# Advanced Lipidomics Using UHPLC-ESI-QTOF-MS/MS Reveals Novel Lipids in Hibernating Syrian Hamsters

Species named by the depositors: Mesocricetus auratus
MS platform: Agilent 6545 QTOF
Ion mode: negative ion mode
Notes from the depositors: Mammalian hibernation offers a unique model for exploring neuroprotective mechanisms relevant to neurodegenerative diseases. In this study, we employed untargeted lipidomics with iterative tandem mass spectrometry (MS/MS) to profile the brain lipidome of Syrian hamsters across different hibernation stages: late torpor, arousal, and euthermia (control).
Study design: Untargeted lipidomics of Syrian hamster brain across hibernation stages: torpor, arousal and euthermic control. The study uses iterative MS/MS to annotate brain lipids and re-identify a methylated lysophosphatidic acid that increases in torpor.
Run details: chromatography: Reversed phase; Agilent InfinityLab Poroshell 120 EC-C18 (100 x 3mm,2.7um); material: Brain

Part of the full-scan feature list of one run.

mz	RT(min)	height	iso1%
1170.986	17.96	6.8e2	-
1088.982	17.96	5.9e2	-
96.975	17.97	7.4e2	-
1020.025	17.98	1.4e3	-
698.963	17.98	1.3e3	-
656.975	17.98	1.3e3	-
553.005	17.98	8.8e2	-
780.966	17.98	8.3e2	-
430.986	17.98	7.6e2	-
224.912	17.98	6.5e2	-
116.929	17.99	2.6e3	-
410.966	17.99	1.3e3	-
574.972	17.99	1.2e3	-
120.924	17.99	1.2e3	-
635.008	17.99	1.2e3	-
328.963	17.99	6.7e2	-
186.897	17.99	6.2e2	-
123.968	17.99	1.5e3	-
492.970	17.99	1.3e3	-
124.966	17.99	1.2e3	-
471.001	17.99	1.2e3	-
759.000	17.99	9.2e2	-
117.019	17.99	8.4e2	-
388.998	17.99	7.5e2	-
184.897	18.00	1.4e3	-
204.972	18.00	7.0e2	-
598.912	18.00	6.2e2	-
306.996	18.00	1.3e3	-
268.928	18.00	8.3e2	-
247.979	18.00	6.9e2	-
221.036	18.00	6.3e2	-
169.043	18.00	6.1e2	-
446.955	18.00	9.0e2	-
277.099	18.00	8.8e2	-
528.960	18.00	7.1e2	-
249.067	18.01	1.6e3	-
214.049	18.01	8.9e2	-
248.070	18.01	7.3e2	-
616.960	18.01	6.5e2	-
106.989	18.01	1.1e3	-
364.952	18.01	9.7e2	-
610.962	18.01	6.4e2	-
200.945	18.02	1.6e3	-
100.027	18.02	6.0e2	-
211.062	18.02	1.5e3	-
282.949	18.02	1.4e3	-
186.018	18.02	6.9e2	-
187.014	18.02	1.3e3	-
149.979	18.02	1.2e3	-
215.045	18.02	1.0e3	-
131.035	18.02	9.2e2	-
85.008	18.03	3.8e3	-
178.841	18.03	1.2e3	-
176.843	18.03	8.8e2	-
187.097	18.03	1.0e3	-
65.002	18.04	1.4e3	-
171.066	18.04	1.1e3	-
84.012	18.04	1.1e3	-
87.045	18.04	1.0e3	-
111.005	18.04	1.5e3	-
172.998	18.04	1.3e3	-
172.002	18.04	6.4e2	-
127.076	18.05	8.8e2	-
180.839	18.05	6.6e2	-
110.007	18.05	6.6e2	-
184.944	18.07	1.4e3	-
115.003	18.11	7.2e2	-
281.248	18.12	2.8e3	-
297.242	18.12	1.6e3	-
417.322	18.12	1.5e3	-
133.014	18.12	1.1e3	-
389.290	18.12	6.5e2	-
102.964	18.19	9.0e2	-
86.007	18.27	6.6e2	-
388.964	18.46	6.8e2	-
223.019	18.53	6.3e2	-
226.164	18.59	8.0e2	-
187.097	18.73	6.0e2	-
115.003	18.74	6.7e2	-
210.960	18.75	6.0e2	-
